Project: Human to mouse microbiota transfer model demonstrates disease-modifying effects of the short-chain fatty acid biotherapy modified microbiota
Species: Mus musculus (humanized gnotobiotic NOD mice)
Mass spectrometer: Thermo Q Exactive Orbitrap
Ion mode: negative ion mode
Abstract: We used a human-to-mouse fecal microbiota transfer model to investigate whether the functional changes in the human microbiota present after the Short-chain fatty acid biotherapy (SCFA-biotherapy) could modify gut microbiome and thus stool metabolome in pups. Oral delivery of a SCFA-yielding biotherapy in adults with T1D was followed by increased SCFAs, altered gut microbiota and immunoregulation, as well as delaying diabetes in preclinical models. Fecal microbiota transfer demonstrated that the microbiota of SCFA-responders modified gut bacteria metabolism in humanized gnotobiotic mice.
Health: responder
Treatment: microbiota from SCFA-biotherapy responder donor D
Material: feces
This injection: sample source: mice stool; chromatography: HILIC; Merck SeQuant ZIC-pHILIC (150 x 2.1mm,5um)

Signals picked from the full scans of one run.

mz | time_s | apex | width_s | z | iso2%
228.6342 | 281 | 2.0e6 | 5 | - | -
353.1968 | 281 | 1.9e6 | 12 | - | -
237.1241 | 281 | 1.7e6 | 10 | - | -
390.2027 | 281 | 1.7e6 | 17 | - | -
201.6020 | 281 | 1.4e6 | 5 | - | -
475.2566 | 281 | 1.3e6 | 22 | - | -
287.1863 | 281 | 1.1e6 | 7 | - | -
565.3220 | 282 | 2.6e6 | 5 | - | -
430.2259 | 282 | 2.5e6 | 6 | - | -
432.2418 | 282 | 2.3e6 | 5 | - | -
365.1966 | 282 | 2.2e6 | 10 | - | -
199.1339 | 282 | 2.2e6 | 38 | - | -
380.1755 | 282 | 2.2e6 | 15 | - | -
215.6173 | 282 | 2.1e6 | 5 | - | -
275.1149 | 282 | 2.1e6 | 5 | - | -
487.2900 | 282 | 2.0e6 | 7 | 2 | -
269.1759 | 282 | 1.9e6 | 7 | - | -
205.0989 | 282 | 1.9e6 | 5 | - | -
522.2444 | 282 | 1.9e6 | 9 | - | -
221.5990 | 282 | 1.9e6 | 4 | - | -
355.2129 | 282 | 1.8e6 | 4 | - | -
329.1975 | 282 | 1.8e6 | 16 | - | -
448.2383 | 282 | 1.8e6 | 5 | - | -
253.1448 | 282 | 1.7e6 | 9 | - | -
187.0970 | 282 | 1.6e6 | 6 | - | -
304.1598 | 282 | 1.5e6 | 5 | - | -
423.2025 | 282 | 1.5e6 | 10 | - | -
426.1950 | 282 | 1.5e6 | 4 | - | -
429.2487 | 282 | 1.5e6 | 5 | - | -
120.0124 | 282 | 1.3e6 | 6 | - | -
141.0921 | 282 | 1.1e6 | 7 | - | -
233.6045 | 283 | 2.8e6 | 5 | - | -
325.2022 | 283 | 2.7e6 | 31 | - | -
236.1167 | 283 | 2.7e6 | 5 | - | -
491.2861 | 283 | 2.5e6 | 6 | - | -
378.2017 | 283 | 2.5e6 | 11 | - | -
211.0981 | 283 | 2.5e6 | 6 | - | -
441.1947 | 283 | 2.4e6 | 11 | - | -
299.1864 | 283 | 2.4e6 | 9 | - | -
272.1352 | 283 | 2.3e6 | 5 | - | -
404.2116 | 283 | 2.2e6 | 5 | - | -
202.1286 | 283 | 2.1e6 | 5 | - | -
193.0703 | 283 | 2.0e6 | 5 | - | -
271.1552 | 283 | 1.9e6 | 5 | - | -
197.1183 | 283 | 1.8e6 | 27 | - | -
299.1501 | 283 | 1.8e6 | 5 | - | -
417.2497 | 283 | 1.8e6 | 8 | - | -
177.1025 | 283 | 1.7e6 | 6 | - | -
255.1601 | 283 | 1.7e6 | 5 | - | -
219.0862 | 283 | 1.7e6 | 15 | - | -
227.1544 | 283 | 1.7e6 | 5 | - | -
323.1620 | 283 | 1.6e6 | 12 | - | -
340.1871 | 283 | 1.6e6 | 13 | - | -
95.9516 | 283 | 1.2e6 | 11 | - | -
411.2075 | 283 | 1.2e6 | 8 | - | -
327.1814 | 283 | 2.6e6 | 7 | - | -
323.6590 | 283 | 2.6e6 | 5 | - | -
547.2787 | 283 | 2.4e6 | 6 | - | -
609.2651 | 283 | 2.3e6 | 4 | - | -
583.2913 | 283 | 2.3e6 | 24 | - | -
185.1183 | 283 | 2.2e6 | 9 | - | -
213.1134 | 283 | 2.0e6 | 3 | - | -
461.2899 | 283 | 1.8e6 | 16 | - | -
154.0622 | 283 | 1.6e6 | 22 | - | -
128.0843 | 283 | 1.6e6 | 5 | - | -
203.5707 | 283 | 1.5e6 | 5 | - | -
214.0939 | 283 | 1.5e6 | 14 | - | -
225.1607 | 283 | 1.3e6 | 14 | - | -
293.1760 | 287 | 1.1e6 | 4 | - | -
241.0874 | 288 | 1.2e6 | 5 | - | -
235.0433 | 288 | 1.2e6 | 13 | - | -
314.1073 | 288 | 9.2e5 | 6 | - | -
309.1466 | 290 | 1.4e6 | 6 | - | -
500.2716 | 290 | 1.1e6 | 4 | - | -
377.2911 | 290 | 1.0e6 | 8 | - | -
307.0830 | 290 | 9.8e5 | 17 | - | -
462.2964 | 290 | 7.7e5 | 8 | - | -
314.2089 | 291 | 2.3e6 | 5 | - | -
325.1406 | 291 | 1.8e6 | 12 | - | -
334.1768 | 291 | 1.8e6 | 6 | - | -
319.1310 | 291 | 1.7e6 | 9 | - | -
244.6057 | 291 | 1.6e6 | 5 | - | -
377.0879 | 291 | 1.3e6 | 12 | - | -
418.1915 | 291 | 1.2e6 | 7 | - | -
363.2173 | 291 | 1.2e6 | 8 | - | -
544.2583 | 291 | 1.2e6 | 6 | - | -
207.0859 | 291 | 1.1e6 | 16 | - | -
101.8200 | 291 | 1.1e6 | 5 | - | -
1059.4960 | 291 | 9.6e5 | 8 | - | -
393.2643 | 292 | 2.7e6 | 5 | - | -
261.1273 | 292 | 2.6e6 | 5 | - | -
267.1603 | 292 | 2.6e6 | 6 | - | -
357.1665 | 292 | 2.4e6 | 8 | - | -
324.1570 | 292 | 2.4e6 | 9 | - | -
364.1871 | 292 | 2.4e6 | 6 | - | -
251.1124 | 292 | 2.3e6 | 6 | - | -
128.0843 | 292 | 2.2e6 | 5 | - | -
395.1828 | 292 | 2.2e6 | 4 | - | -
272.1361 | 292 | 2.2e6 | 5 | - | -
357.2141 | 292 | 2.2e6 | 6 | - | -
318.1509 | 292 | 2.1e6 | 8 | - | -
127.0764 | 292 | 2.1e6 | 4 | - | -
201.1133 | 292 | 2.1e6 | 6 | - | -
403.2331 | 292 | 2.1e6 | 5 | - | -
417.2489 | 292 | 2.1e6 | 4 | - | -
326.1725 | 292 | 2.0e6 | 8 | - | -
387.1491 | 292 | 1.9e6 | 5 | - | -
327.1812 | 292 | 1.9e6 | 7 | - | -
317.1506 | 292 | 1.8e6 | 5 | - | -
339.1795 | 292 | 1.8e6 | 6 | - | -
227.0926 | 292 | 1.7e6 | 4 | - | -
129.0921 | 292 | 1.7e6 | 7 | - | -
592.2248 | 292 | 1.7e6 | 5 | - | -
247.5986 | 292 | 1.6e6 | 7 | - | -
277.1225 | 292 | 1.5e6 | 5 | - | -
432.2429 | 292 | 1.4e6 | 5 | - | -
275.1867 | 292 | 1.4e6 | 6 | - | -
491.2866 | 292 | 1.4e6 | 5 | - | -
236.1156 | 292 | 1.3e6 | 6 | - | -
199.0976 | 292 | 1.3e6 | 5 | - | -
278.1034 | 292 | 1.3e6 | 15 | - | -
279.0879 | 292 | 1.3e6 | 13 | - | -
321.1463 | 292 | 1.3e6 | 28 | - | -
363.1523 | 292 | 1.3e6 | 8 | - | -
348.1090 | 292 | 1.2e6 | 8 | - | -
351.2171 | 292 | 1.2e6 | 8 | - | -
369.1909 | 292 | 1.2e6 | 6 | - | -
431.2523 | 292 | 1.2e6 | 6 | - | -
354.1696 | 292 | 1.1e6 | 7 | - | -
195.0778 | 292 | 1.1e6 | 10 | - | -
261.1141 | 292 | 1.0e6 | 6 | - | -
276.0892 | 292 | 1.0e6 | 7 | - | -
391.1546 | 292 | 9.8e5 | 5 | - | -
195.5875 | 292 | 9.7e5 | 5 | - | -
348.1582 | 292 | 9.7e5 | 6 | - | -
416.1762 | 292 | 8.5e5 | 5 | - | -
209.1185 | 292 | 8.4e5 | 5 | - | -
241.0991 | 292 | 8.0e5 | 5 | - | -
368.1515 | 292 | 7.8e5 | 7 | - | -
287.0565 | 292 | 7.6e5 | 13 | - | -
389.1921 | 292 | 2.5e6 | 11 | - | -
317.1968 | 292 | 2.5e6 | 7 | - | -
293.1327 | 292 | 2.5e6 | 6 | - | -
265.1446 | 292 | 2.4e6 | 6 | - | -
257.1760 | 292 | 2.4e6 | 4 | - | -
202.0759 | 292 | 2.4e6 | 5 | - | -
157.0869 | 292 | 2.3e6 | 5 | - | -
315.1805 | 292 | 2.2e6 | 8 | - | -
408.1491 | 292 | 2.2e6 | 6 | - | -
533.2611 | 292 | 2.0e6 | 5 | - | -
261.1708 | 292 | 2.0e6 | 4 | - | -
266.1274 | 292 | 2.0e6 | 6 | - | -
255.1601 | 292 | 2.0e6 | 5 | - | -
465.2355 | 292 | 1.9e6 | 9 | - | -
356.1831 | 292 | 1.9e6 | 10 | - | -
319.2125 | 292 | 1.8e6 | 8 | - | -
405.1578 | 292 | 1.8e6 | 5 | - | -
299.1496 | 292 | 1.8e6 | 26 | - | -
316.1870 | 292 | 1.8e6 | 11 | - | -
221.0835 | 292 | 1.7e6 | 9 | - | -
263.1404 | 292 | 1.7e6 | 6 | - | -
174.0973 | 292 | 1.6e6 | 7 | - | -
443.2270 | 292 | 1.4e6 | 5 | - | -
170.0949 | 292 | 1.4e6 | 5 | - | -
287.1868 | 292 | 1.4e6 | 4 | - | -
552.2697 | 292 | 1.3e6 | 6 | - | -
355.1762 | 292 | 1.3e6 | 6 | - | -
173.1183 | 292 | 1.2e6 | 6 | - | -
284.1138 | 292 | 1.2e6 | 8 | - | -
214.1086 | 292 | 1.1e6 | 9 | - | -
187.0974 | 292 | 1.1e6 | 5 | - | -
392.1810 | 292 | 1.1e6 | 15 | - | -
245.1393 | 292 | 1.1e6 | 11 | - | -
175.0975 | 292 | 1.1e6 | 7 | - | -
358.1408 | 292 | 1.1e6 | 6 | - | -
333.1470 | 292 | 1.0e6 | 15 | - | -
609.2631 | 292 | 9.8e5 | 7 | - | -
271.6275 | 292 | 9.6e5 | 5 | - | -
231.1239 | 292 | 9.4e5 | 6 | - | -
335.1256 | 292 | 8.6e5 | 12 | - | -
215.1110 | 292 | 8.6e5 | 6 | - | -
360.1782 | 292 | 8.2e5 | 9 | - | -
349.2016 | 293 | 2.6e6 | 15 | - | -
381.1923 | 293 | 1.7e6 | 9 | - | -
237.1131 | 293 | 1.4e6 | 8 | - | -
223.1703 | 293 | 1.3e6 | 5 | - | -
287.1495 | 293 | 1.3e6 | 11 | - | -
289.1658 | 293 | 1.3e6 | 5 | - | -
211.0815 | 293 | 1.2e6 | 6 | - | -
409.2591 | 293 | 1.1e6 | 6 | - | -
503.2493 | 293 | 1.0e6 | 5 | - | -
253.1195 | 293 | 1.0e6 | 6 | - | -
440.1811 | 293 | 1.0e6 | 12 | - | -
350.1725 | 293 | 8.3e5 | 7 | - | -
115.0764 | 294 | 2.5e6 | 8 | - | -
289.1116 | 294 | 2.5e6 | 15 | - | -
367.1512 | 294 | 1.6e6 | 7 | - | -
224.0927 | 294 | 1.4e6 | 22 | - | -
269.1395 | 294 | 1.2e6 | 8 | - | -
421.1606 | 294 | 1.2e6 | 8 | - | -
639.1559 | 295 | 1.5e6 | 25 | - | -
326.1363 | 295 | 1.2e6 | 7 | - | -
263.0587 | 295 | 8.0e5 | 6 | - | -
234.0775 | 295 | 6.7e5 | 9 | - | -
371.2191 | 296 | 2.5e6 | 12 | - | -
254.1027 | 296 | 1.5e6 | 21 | - | -
325.0929 | 296 | 8.3e5 | 29 | - | -
256.0825 | 296 | 6.4e5 | 36 | - | -
372.2169 | 296 | 5.9e5 | 26 | - | -
429.1993 | 296 | 5.0e5 | 7 | - | -
293.0670 | 297 | 1.6e6 | 15 | - | -
399.1662 | 297 | 6.9e5 | 21 | - | -
281.0668 | 297 | 5.7e5 | 65 | - | -
337.0928 | 298 | 1.0e6 | 19 | - | -
235.0618 | 298 | 5.0e5 | 69 | - | -
324.1080 | 298 | 4.0e5 | 11 | - | -
361.0923 | 298 | 3.7e5 | 11 | - | -
364.1037 | 299 | 4.8e5 | 35 | - | -
349.0929 | 299 | 4.6e5 | 9 | - | -
271.1187 | 299 | 4.6e5 | 23 | - | -
331.1526 | 299 | 4.4e5 | 5 | - | -
303.0895 | 300 | 1.5e6 | 23 | - | -
252.0598 | 300 | 8.0e5 | 12 | - | -
269.1029 | 300 | 6.0e5 | 29 | - | -
348.1091 | 300 | 5.3e5 | 32 | - | -
184.0979 | 300 | 5.1e5 | 24 | - | -
235.1704 | 300 | 4.0e5 | 26 | - | -
365.1355 | 301 | 9.6e5 | 26 | - | -
311.0772 | 301 | 7.2e5 | 34 | - | -
241.1082 | 301 | 5.2e5 | 36 | - | -
535.3634 | 301 | 3.8e5 | 13 | - | -
293.1508 | 302 | 2.1e6 | 21 | - | -
347.1359 | 302 | 2.0e6 | 19 | - | -
426.1597 | 302 | 9.8e5 | 17 | - | -
240.0877 | 302 | 7.4e5 | 35 | - | -
252.0876 | 302 | 7.1e5 | 35 | - | -
304.1342 | 302 | 6.6e5 | 15 | - | -
267.0877 | 302 | 6.4e5 | 12 | - | -
281.0457 | 302 | 4.9e5 | 50 | - | -
565.2837 | 302 | 4.7e5 | 26 | - | -
412.1782 | 302 | 3.7e5 | 15 | - | -
131.0713 | 303 | 2.2e6 | 29 | - | -
531.2958 | 303 | 6.4e5 | 27 | - | -
268.1191 | 303 | 4.6e5 | 9 | - | -
292.1190 | 303 | 3.5e5 | 6 | - | -
256.0651 | 303 | 1.8e6 | 22 | - | -
313.2386 | 303 | 6.1e5 | 25 | - | -
212.0928 | 303 | 5.1e5 | 8 | - | -
209.1547 | 303 | 4.4e5 | 12 | - | -
199.1087 | 303 | 4.2e5 | 9 | - | -
138.0560 | 303 | 4.2e5 | 26 | - | -
254.0667 | 303 | 4.1e5 | 37 | - | -
342.1676 | 303 | 4.1e5 | 9 | - | -
272.1614 | 303 | 4.0e5 | 25 | - | -
272.0642 | 303 | 3.4e5 | 5 | - | -
215.1399 | 304 | 8.6e5 | 21 | - | -
211.5682 | 304 | 4.7e5 | 6 | - | -
113.0244 | 304 | 4.2e5 | 8 | - | -
279.2649 | 304 | 3.9e5 | 12 | - | -
228.2050 | 304 | 3.8e5 | 7 | - | -
377.2903 | 304 | 3.7e5 | 5 | - | -
556.3247 | 305 | 9.6e5 | 26 | - | -
159.1026 | 305 | 4.6e5 | 25 | - | -
96.9697 | 305 | 4.4e5 | 34 | - | -
328.2366 | 305 | 4.3e5 | 22 | - | -
351.1570 | 305 | 4.0e5 | 16 | - | -
220.0964 | 305 | 4.0e5 | 13 | - | -
273.0626 | 305 | 3.2e5 | 6 | - | -
465.3027 | 306 | 9.3e5 | 22 | - | -
258.1429 | 306 | 5.9e5 | 21 | - | -
359.1460 | 306 | 5.4e5 | 16 | - | -
387.1770 | 306 | 5.1e5 | 7 | - | -
324.1318 | 306 | 5.1e5 | 12 | - | -
580.3251 | 306 | 3.8e5 | 25 | - | -
376.1808 | 306 | 3.8e5 | 15 | - | -
285.1107 | 306 | 3.6e5 | 14 | - | -
476.2776 | 306 | 3.4e5 | 9 | - | -
164.0353 | 306 | 3.4e5 | 10 | - | -
230.1392 | 306 | 3.3e5 | 16 | - | -
265.1191 | 306 | 3.2e5 | 6 | - | -
351.1806 | 306 | 2.7e5 | 7 | - | -
236.0564 | 307 | 2.7e6 | 27 | - | -
238.0722 | 307 | 1.0e6 | 22 | - | -
358.1974 | 307 | 6.5e5 | 21 | - | -
263.0707 | 307 | 4.5e5 | 19 | - | -
355.1613 | 307 | 3.9e5 | 8 | - | -
259.1185 | 307 | 3.8e5 | 13 | - | -
215.0929 | 307 | 3.7e5 | 35 | - | -
253.1195 | 307 | 3.4e5 | 8 | - | -
380.1803 | 307 | 3.4e5 | 11 | - | -
250.0723 | 308 | 8.8e5 | 39 | - | -
193.0507 | 308 | 4.4e5 | 27 | - | -
467.3374 | 308 | 4.2e5 | 12 | - | -
361.1617 | 308 | 4.2e5 | 5 | - | -
303.1813 | 308 | 3.9e5 | 10 | - | -
339.1081 | 308 | 3.5e5 | 9 | - | -
247.1549 | 308 | 3.3e5 | 30 | - | -
411.2378 | 308 | 3.2e5 | 12 | - | -
373.2589 | 308 | 3.2e5 | 12 | - | -
328.1519 | 309 | 5.8e5 | 24 | - | -
192.0666 | 309 | 5.6e5 | 21 | - | -
283.0824 | 309 | 5.3e5 | 35 | - | -
213.1861 | 309 | 5.0e5 | 15 | - | -
363.1449 | 309 | 4.9e5 | 24 | - | -
112.9992 | 309 | 4.1e5 | 18 | - | -
365.1962 | 309 | 4.1e5 | 54 | - | -
545.1283 | 309 | 4.0e5 | 8 | - | -
640.1593 | 309 | 4.0e5 | 25 | - | -
280.1184 | 309 | 3.8e5 | 15 | - | -
320.0773 | 309 | 3.6e5 | 8 | - | -
239.0927 | 309 | 3.3e5 | 28 | - | -
181.0690 | 309 | 3.3e5 | 16 | - | -
361.1401 | 309 | 3.3e5 | 7 | - | -
283.1197 | 309 | 3.1e5 | 15 | - | -
227.1388 | 309 | 3.0e5 | 27 | - | -
210.0771 | 310 | 7.9e5 | 37 | - | -
259.1302 | 310 | 7.4e5 | 29 | - | -
230.1033 | 310 | 6.3e5 | 16 | - | -
609.1451 | 310 | 5.0e5 | 37 | - | -
407.2069 | 310 | 4.1e5 | 10 | - | -
143.0713 | 310 | 3.9e5 | 23 | - | -
276.0879 | 310 | 3.2e5 | 17 | - | -
377.2178 | 311 | 6.3e5 | 31 | - | -
324.0807 | 311 | 5.2e5 | 38 | - | -
112.9937 | 311 | 4.8e5 | 15 | - | -
390.2734 | 311 | 4.6e5 | 18 | - | -
353.0873 | 311 | 4.1e5 | 65 | - | -
180.0667 | 311 | 3.6e5 | 30 | - | -
273.0979 | 311 | 3.4e5 | 6 | - | -
351.1085 | 311 | 3.1e5 | 26 | - | -
478.2925 | 311 | 2.5e5 | 5 | - | -
179.0349 | 312 | 1.3e6 | 39 | - | -
378.1190 | 312 | 9.3e5 | 29 | - | -
554.1396 | 312 | 5.9e5 | 24 | - | -
263.1290 | 312 | 5.1e5 | 14 | - | -
169.0981 | 312 | 4.2e5 | 42 | - | -
457.3365 | 312 | 3.5e5 | 18 | - | -
244.0825 | 313 | 1.2e6 | 27 | - | -
472.3508 | 313 | 7.5e5 | 38 | - | -
475.3706 | 313 | 7.4e5 | 45 | - | -
312.1209 | 313 | 7.2e5 | 23 | - | -
336.1088 | 313 | 5.1e5 | 39 | - | -
350.1243 | 313 | 4.7e5 | 29 | - | -
322.1419 | 313 | 4.7e5 | 27 | - | -
283.1316 | 313 | 4.5e5 | 55 | - | -
197.0455 | 313 | 4.4e5 | 7 | - | -
266.0669 | 313 | 3.8e5 | 15 | - | -
315.2541 | 313 | 3.6e5 | 11 | - | -
245.1143 | 313 | 3.5e5 | 7 | - | -
240.0599 | 313 | 3.2e5 | 35 | - | -
204.0914 | 313 | 2.9e5 | 22 | - | -
315.0712 | 313 | 2.6e5 | 6 | - | -
260.1139 | 313 | 6.2e5 | 37 | - | -
222.0912 | 313 | 5.9e5 | 28 | - | -
449.3267 | 313 | 4.0e5 | 35 | - | -
174.0974 | 313 | 3.9e5 | 11 | - | -
314.1095 | 313 | 3.8e5 | 48 | - | -
425.2504 | 313 | 3.1e5 | 5 | - | -
313.1256 | 313 | 3.1e5 | 11 | - | -
229.1444 | 314 | 2.0e6 | 33 | - | -
297.0406 | 314 | 1.0e6 | 51 | - | -
228.1325 | 314 | 9.5e5 | 27 | - | -
114.0685 | 314 | 8.2e5 | 23 | - | -
279.0871 | 314 | 5.0e5 | 31 | - | -
412.1537 | 314 | 4.4e5 | 22 | - | -
349.0925 | 314 | 3.9e5 | 15 | - | -
228.2049 | 314 | 3.6e5 | 8 | - | -
376.2950 | 314 | 2.7e5 | 15 | - | -
190.0543 | 315 | 8.9e5 | 65 | - | -
315.1446 | 315 | 7.8e5 | 27 | - | -
307.0713 | 315 | 5.3e5 | 22 | - | -
286.0933 | 315 | 4.2e5 | 27 | - | -
315.0513 | 315 | 3.8e5 | 27 | - | -
252.1353 | 315 | 3.8e5 | 18 | - | -
245.0484 | 315 | 3.7e5 | 42 | - | -
257.1027 | 315 | 3.3e5 | 10 | - | -
285.0975 | 315 | 3.0e5 | 7 | - | -
102.0640 | 315 | 2.9e5 | 32 | - | -
347.0768 | 316 | 3.7e5 | 41 | - | -
316.1355 | 316 | 3.7e5 | 18 | - | -
422.2658 | 316 | 3.0e5 | 17 | - | -
394.1968 | 316 | 2.8e5 | 13 | - | -
319.1313 | 317 | 5.4e5 | 15 | - | -
291.6454 | 317 | 3.4e5 | 15 | - | -
257.1145 | 317 | 3.2e5 | 8 | - | -
90.9712 | 317 | 3.0e5 | 25 | - | -
363.2176 | 317 | 2.8e5 | 13 | - | -
242.0908 | 317 | 2.8e5 | 7 | - | -
323.6264 | 318 | 7.4e5 | 9 | 2 | -
597.1449 | 318 | 7.3e5 | 29 | - | -
298.0696 | 318 | 7.3e5 | 14 | - | -
302.1721 | 318 | 6.4e5 | 34 | - | -
269.0344 | 318 | 6.0e5 | 9 | - | -
415.1849 | 318 | 3.6e5 | 15 | - | -
284.6478 | 318 | 3.4e5 | 18 | - | -
322.0931 | 318 | 3.3e5 | 28 | - | -
112.9769 | 318 | 3.3e5 | 10 | - | -
380.1805 | 318 | 3.3e5 | 6 | - | -
237.1132 | 318 | 3.0e5 | 15 | - | -
143.0348 | 318 | 2.9e5 | 25 | - | -
